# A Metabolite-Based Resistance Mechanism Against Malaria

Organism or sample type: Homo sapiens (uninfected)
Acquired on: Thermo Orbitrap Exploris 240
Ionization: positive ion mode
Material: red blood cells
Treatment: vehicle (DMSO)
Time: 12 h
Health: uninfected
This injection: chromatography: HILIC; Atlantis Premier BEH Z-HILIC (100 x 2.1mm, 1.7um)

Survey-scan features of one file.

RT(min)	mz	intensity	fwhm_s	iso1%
10.27	113.107	4.1e5	36	-
10.27	198.127	1.7e5	4	-
10.27	438.378	6.4e4	352	-
10.28	146.165	2.3e5	19	8
10.28	110.057	1.1e5	8	-
10.30	150.014	5.5e4	8	-
10.30	134.117	5.5e4	202	-
10.31	125.986	2.0e5	82	-
10.37	167.013	3.2e5	39	-
10.47	195.154	9.5e4	7	-
10.47	189.134	4.7e4	8	-
10.54	194.117	3.4e5	16	-
10.62	255.101	1.8e5	8	8
10.63	184.985	4.0e5	38	-
10.63	323.144	3.0e5	8	14
10.63	344.091	7.3e4	8	18
10.65	74.098	4.6e4	6	-
10.71	195.080	2.6e5	7	9
10.74	274.092	4.8e5	7	12
10.74	375.223	2.7e5	8	17
10.74	292.102	8.9e4	8	-
10.76	314.084	1.2e5	8	13
10.82	220.067	5.8e4	7	-
10.83	194.117	3.7e5	9	-
10.83	159.076	3.0e5	7	8
10.83	198.085	2.3e5	7	8
10.83	214.059	5.3e4	14	-
10.87	184.181	2.2e5	39	-
10.87	370.052	6.1e4	17	-
10.90	113.107	3.6e5	7	-
10.91	112.087	3.9e5	6	5
10.91	149.063	1.8e5	3	-
10.93	203.150	1.4e5	6	-
10.93	74.095	7.3e4	9	-
10.93	142.938	5.1e4	31	-
10.94	374.301	1.4e5	21	23
10.96	194.117	4.3e5	7	-
10.96	114.066	3.4e5	19	-
10.96	195.123	2.7e5	117	-
10.96	154.134	9.7e4	9	-
10.96	252.144	7.1e4	9	-
10.96	374.012	5.9e4	7	-
10.96	218.124	5.1e4	6	-
10.96	361.059	4.8e4	7	-
10.97	118.086	4.8e5	20	-
10.97	199.127	3.9e5	9	5
10.97	84.044	3.1e5	6	-
10.97	100.112	1.5e5	94	10
10.97	132.077	1.1e5	7	-
10.97	157.133	1.0e5	350	-
10.97	312.116	9.8e4	7	-
10.97	351.158	8.3e4	6	-
10.97	328.090	4.9e4	6	-
10.97	199.121	4.8e4	7	-
10.99	192.024	2.2e5	9	6
10.99	102.055	1.9e5	6	-
10.99	263.082	1.2e5	6	-
10.99	333.060	1.0e5	6	-
10.99	352.031	9.9e4	6	-
10.99	351.033	8.9e4	7	-
10.99	147.076	7.8e4	7	-
10.99	373.015	6.3e4	8	-
11.00	207.998	8.4e4	9	-
11.00	227.034	8.0e4	10	-
11.00	246.004	5.4e4	9	-
11.04	194.117	3.8e5	12	-
11.05	118.122	6.6e4	203	-
11.08	113.107	3.9e5	31	-
11.10	102.128	1.9e5	120	-
11.10	238.045	9.8e4	7	-
11.10	198.052	6.0e4	6	-
11.19	393.339	5.9e4	50	-
11.20	74.095	1.0e5	5	-
11.28	194.117	3.7e5	15	-
11.30	346.038	5.2e4	8	-
11.30	388.316	5.0e4	65	-
11.33	346.046	1.8e5	8	11
11.33	352.054	1.2e5	10	17
11.33	615.174	7.9e4	7	-
11.33	368.028	5.8e4	9	-
11.33	409.153	5.7e4	7	-
11.33	309.089	5.4e4	7	-
11.33	637.156	4.8e4	7	-
11.36	118.086	4.2e5	15	-
11.36	206.653	1.5e5	5	-
11.42	185.983	5.0e5	34	-
11.42	167.013	3.0e5	34	-
11.42	182.985	6.7e4	157	-
11.47	185.128	2.3e5	5	-
11.47	374.239	5.6e4	8	-
11.48	309.129	1.5e5	7	13
11.48	252.107	9.2e4	7	-
11.50	130.159	4.1e5	45	-
11.50	194.117	3.7e5	13	-
11.50	115.123	3.3e5	18	-
11.50	184.181	2.2e5	169	-
11.51	113.107	3.7e5	12	-
11.51	118.086	3.7e5	6	-
11.51	457.168	2.4e5	9	22
11.51	156.149	8.3e4	160	-
11.53	233.655	6.1e4	16	-
11.57	474.103	1.3e5	7	16
11.59	83.060	1.9e5	99	-
11.62	123.055	1.4e5	98	-
11.64	64.016	1.8e5	5	-
11.65	118.086	4.0e5	5	-
11.67	132.102	2.7e5	12	-
11.67	206.157	5.1e4	15	-
11.68	184.985	3.9e5	53	10
11.68	207.155	1.4e5	21	-
11.70	115.123	3.6e5	13	-
11.71	167.013	3.8e5	23	-
11.71	215.148	8.5e4	5	-
11.71	394.352	5.8e4	241	-
11.73	411.296	1.1e5	24	-
11.73	370.246	8.2e4	13	-
11.74	194.117	3.9e5	6	-
11.74	123.055	1.6e5	7	-
11.74	379.231	5.1e4	13	-
11.76	206.650	9.8e4	20	-
11.77	306.093	1.1e5	6	-
11.77	446.260	6.4e4	8	-
11.77	223.634	6.2e4	6	26
11.79	130.159	4.1e5	88	-
11.79	171.149	2.5e5	53	-
11.79	393.018	1.5e5	20	16
11.79	292.096	1.2e5	7	16
11.79	199.641	8.8e4	8	26
11.79	490.250	8.4e4	7	-
11.79	89.313	7.2e4	12	-
11.79	309.129	6.2e4	8	-
11.79	349.066	6.0e4	14	-
11.79	388.254	5.7e4	348	-
11.79	446.000	5.1e4	7	-
11.80	358.246	4.0e5	13	-
11.80	428.027	1.1e5	18	-
11.80	179.627	1.1e5	12	18
11.80	446.997	5.3e4	16	-
11.82	387.010	2.4e5	19	-
11.82	357.238	2.3e5	11	17
11.82	90.055	2.2e5	168	-
11.82	137.043	6.5e4	14	-
11.82	349.042	6.4e4	11	-
11.84	350.051	1.2e5	13	-
11.84	180.132	1.1e5	14	-
11.84	408.992	8.9e4	19	-
11.84	394.112	6.7e4	15	-
11.84	97.027	5.8e4	10	-
11.84	408.368	5.4e4	294	-
11.84	735.049	5.4e4	10	-
11.84	741.064	5.4e4	14	-
11.85	428.286	2.7e5	9	22
11.85	357.230	1.1e5	13	35
11.85	432.056	6.5e4	6	-
11.85	132.077	6.4e4	12	-
11.85	233.067	6.3e4	10	-
11.85	535.002	4.9e4	8	-
11.85	337.143	4.7e4	6	-
11.87	482.091	4.3e5	8	13
11.87	719.082	2.3e5	13	28
11.87	179.123	6.1e4	6	-
11.87	538.011	4.7e4	8	-
11.88	138.058	1.1e5	7	-
11.88	232.961	8.0e4	9	-
11.88	520.038	7.0e4	8	-
11.88	852.640	6.0e4	5	-
11.90	273.988	7.8e4	11	-
11.90	88.039	6.6e4	8	-
11.90	539.009	4.9e4	8	-
11.90	486.105	4.7e4	9	-
11.93	205.082	6.9e4	7	-
11.96	336.140	1.6e5	8	-
11.96	249.108	1.4e5	7	-
12.01	335.063	1.3e5	34	12
12.07	504.123	1.1e5	9	21
12.07	74.095	8.9e4	13	-
12.08	175.144	4.6e5	6	9
12.08	274.103	7.4e4	7	-
12.08	425.196	5.6e4	28	-
12.08	89.107	5.1e4	59	-
12.10	110.071	1.9e5	7	7
12.10	178.058	1.9e5	6	-
12.10	254.993	1.5e5	9	-
12.10	441.191	6.8e4	9	-
12.10	184.079	6.8e4	8	-
12.10	157.074	5.9e4	7	-
12.10	258.999	5.5e4	10	-
12.10	526.105	5.1e4	8	-
12.11	115.088	1.8e5	8	-
12.11	83.060	1.7e5	27	-
12.11	258.002	9.7e4	8	-
12.11	161.093	7.3e4	8	-
12.11	200.040	7.3e4	9	-
12.11	261.013	5.1e4	9	-
12.11	240.029	4.7e4	9	-
12.13	260.197	7.7e4	7	-
12.19	85.076	2.9e5	5	-
12.19	132.102	2.8e5	19	-
12.19	130.086	1.8e5	10	-
12.19	87.091	1.2e5	4	-
12.19	482.197	5.5e4	7	-
12.19	124.087	5.1e4	5	-
12.19	84.081	4.8e4	16	-
12.21	574.094	1.1e5	9	16
12.22	194.117	3.8e5	4	-
12.22	184.985	3.6e5	22	-
12.22	189.152	5.0e4	10	-
12.22	890.999	4.7e4	7	-
12.24	189.164	1.4e5	10	-
12.24	657.372	7.7e4	16	-
12.24	73.791	6.0e4	8	-
12.28	657.874	7.5e4	15	-
12.28	606.083	5.8e4	26	22
12.28	721.033	5.5e4	7	43
12.30	686.097	3.9e5	7	23
12.30	73.791	1.9e5	6	-
12.30	656.882	8.2e4	13	-
12.30	708.079	6.6e4	8	32
12.30	702.071	6.0e4	7	-
12.30	720.035	5.2e4	7	-
12.36	263.052	9.7e4	16	-
12.38	184.985	3.8e5	91	-
12.39	242.633	5.6e4	7	-
12.39	586.336	5.6e4	13	59
12.39	242.648	4.7e4	10	-
12.41	841.111	5.1e4	7	118
12.42	205.154	1.1e5	12	-
12.44	300.062	6.3e4	7	-
12.44	247.178	5.2e4	7	-
12.47	194.117	3.4e5	13	-
12.47	621.855	6.9e4	10	-
12.55	161.128	5.2e4	6	-
12.56	274.103	6.2e4	7	-
12.56	191.066	4.9e4	14	-
12.58	841.277	5.5e4	12	-
12.68	890.706	5.9e4	6	-
12.73	194.117	3.6e5	10	-
12.76	188.175	9.1e4	7	-
12.81	243.157	2.1e5	10	24
12.85	103.123	8.3e4	176	-
12.85	841.499	7.1e4	6	-
12.91	146.165	4.8e5	56	8
12.93	797.158	4.8e4	12	-
12.95	399.144	3.3e5	7	14
12.96	345.105	4.9e4	6	-
12.98	118.086	4.6e5	51	-
12.98	262.907	6.3e4	6	-
12.98	495.101	5.5e4	6	-
12.98	221.077	4.7e4	6	-
13.02	70.065	1.9e5	6	-
13.02	757.401	5.4e4	10	-
13.05	295.077	3.1e5	9	-
13.05	213.075	9.6e4	9	-
13.05	427.990	6.8e4	8	-
13.05	311.051	6.3e4	10	-
13.05	506.996	6.1e4	9	-
13.05	841.278	6.1e4	9	-
13.05	779.791	4.8e4	11	-
13.05	524.969	4.7e4	9	-
13.07	197.101	3.0e5	9	-
13.07	218.984	9.8e4	45	-
13.07	567.166	8.5e4	6	-
13.07	129.113	7.8e4	11	-
13.07	469.189	6.1e4	6	-
13.07	851.971	5.7e4	17	124
13.07	890.882	5.3e4	8	-
13.07	525.966	4.8e4	8	-
13.08	349.230	4.2e5	6	14
13.08	180.135	2.5e5	6	-
13.08	158.092	1.7e5	6	-
13.08	130.097	1.4e5	8	-
13.08	447.207	1.3e5	6	-
13.08	857.569	1.1e5	5	-
13.08	857.468	1.0e5	13	-
13.08	157.108	1.0e5	6	-
13.08	779.882	1.0e5	4	-
13.08	355.250	1.0e5	6	-
13.08	841.388	8.3e4	7	-
13.08	112.087	8.2e4	8	-
13.08	132.077	7.2e4	14	-
13.08	779.699	7.2e4	11	-
13.08	523.165	6.4e4	8	-
13.08	182.136	6.2e4	6	-
13.08	779.517	5.9e4	11	-
13.08	545.184	5.9e4	5	-
13.08	604.972	5.8e4	9	-
13.08	890.645	5.7e4	11	-
13.08	131.162	5.3e4	13	-
13.08	779.334	5.0e4	9	-
13.10	118.086	4.2e5	12	-
13.10	375.223	1.3e5	6	-
13.10	127.098	1.0e5	12	-
13.10	779.608	8.7e4	7	-
13.10	188.115	8.1e4	6	-
13.10	714.725	6.1e4	8	-
13.10	210.112	4.7e4	96	-
13.11	857.268	9.3e4	6	-
13.11	857.368	8.8e4	12	-
13.11	251.185	8.1e4	415	-
13.13	779.426	8.4e4	5	-
13.13	393.338	6.3e4	45	-
13.15	482.338	5.7e4	23	-
13.15	147.931	4.7e4	23	-
13.16	188.957	1.5e5	24	-
13.16	190.957	1.3e5	22	-
13.16	237.954	8.3e4	44	-
13.16	528.838	6.8e4	14	-
13.16	799.316	5.3e4	18	-
13.18	392.881	1.1e5	14	-
13.18	391.884	6.7e4	17	-
13.19	430.861	2.3e5	15	-
13.19	249.071	1.4e5	6	-
13.19	294.905	1.0e5	24	-
13.19	332.884	8.9e4	18	-
13.19	452.843	7.4e4	15	-
13.19	371.036	7.1e4	15	-
13.21	293.907	7.1e4	18	-
13.21	278.880	5.3e4	15	-
13.21	142.948	5.3e4	36	-
13.22	335.931	1.3e5	18	-
13.22	414.863	1.0e5	15	-
13.22	236.957	7.6e4	44	-
13.24	308.064	1.1e5	7	-
13.24	373.911	1.1e5	18	-
13.27	275.934	7.7e4	44	-
13.27	262.907	6.9e4	15	-
13.27	273.138	6.7e4	46	-
13.31	194.117	4.3e5	59	-
13.36	799.421	6.3e4	5	-
13.38	89.097	2.6e5	7	-
13.39	130.086	3.8e5	7	6
13.39	169.094	1.3e5	8	-
13.39	136.106	1.3e5	6	-
13.39	797.000	7.5e4	6	-
13.39	399.983	6.2e4	8	-
13.39	175.115	5.8e4	7	-
13.39	779.517	5.1e4	6	-
13.41	857.569	7.6e4	9	-
13.41	152.129	4.8e4	7	-
13.41	387.030	4.6e4	9	-
13.44	841.333	9.1e4	7	-
13.48	843.667	4.8e4	9	-
13.50	708.510	5.2e4	33	59
13.52	205.118	1.3e5	7	-
13.52	425.196	9.4e4	9	14
13.53	375.321	2.2e5	27	-
13.53	249.045	6.3e4	7	-
13.53	233.186	5.9e4	25	-
13.55	262.139	9.1e4	9	-
13.55	305.109	5.1e4	7	-
13.56	118.086	5.0e5	21	-
13.56	349.208	8.8e4	7	-
13.58	273.253	6.1e4	29	-
13.59	489.114	1.3e5	7	14
13.59	322.258	5.3e4	84	-
13.61	337.171	7.8e4	16	-
13.64	116.070	5.2e5	5	-
13.64	118.086	4.8e5	183	-
13.65	243.026	5.3e4	18	-
13.67	374.301	1.1e5	7	25
13.67	74.095	8.8e4	14	-
13.67	841.056	6.8e4	12	-
13.70	351.206	2.3e5	6	-
13.70	232.165	7.1e4	5	-
13.70	366.997	5.0e4	13	-
13.72	133.093	1.2e5	4	-
13.72	373.014	9.9e4	13	-
13.72	893.352	6.0e4	13	-
13.72	843.387	4.9e4	8	100
13.72	287.991	4.8e4	11	-
13.72	891.704	4.8e4	6	-
13.73	184.073	3.3e5	81	7
13.73	203.223	1.9e5	6	-
13.73	133.101	1.6e5	5	-
13.73	759.501	8.4e4	6	-
13.73	155.079	8.4e4	8	-
13.73	401.111	8.0e4	7	-
13.73	841.556	7.9e4	5	-
13.73	189.159	5.4e4	9	-
13.73	217.049	5.2e4	7	-
13.73	603.081	4.6e4	7	-
13.75	138.114	3.2e5	6	-
13.75	175.119	2.1e5	10	-
13.75	134.094	1.9e5	6	-
13.75	483.122	1.4e5	7	-
13.75	321.106	1.0e5	6	-
13.75	121.087	9.4e4	7	-
13.75	135.101	9.2e4	6	-
13.75	322.104	8.8e4	6	-
13.75	385.145	8.7e4	7	-
13.75	841.111	8.4e4	12	-
13.75	420.081	8.0e4	7	-
13.75	852.306	8.0e4	11	-
13.75	757.352	5.8e4	7	-
13.75	258.076	5.7e4	7	-
13.75	675.866	5.5e4	7	53
13.75	499.087	4.8e4	8	-
13.76	265.187	1.5e5	6	-
13.76	129.138	1.2e5	7	-
13.76	890.882	1.2e5	6	-
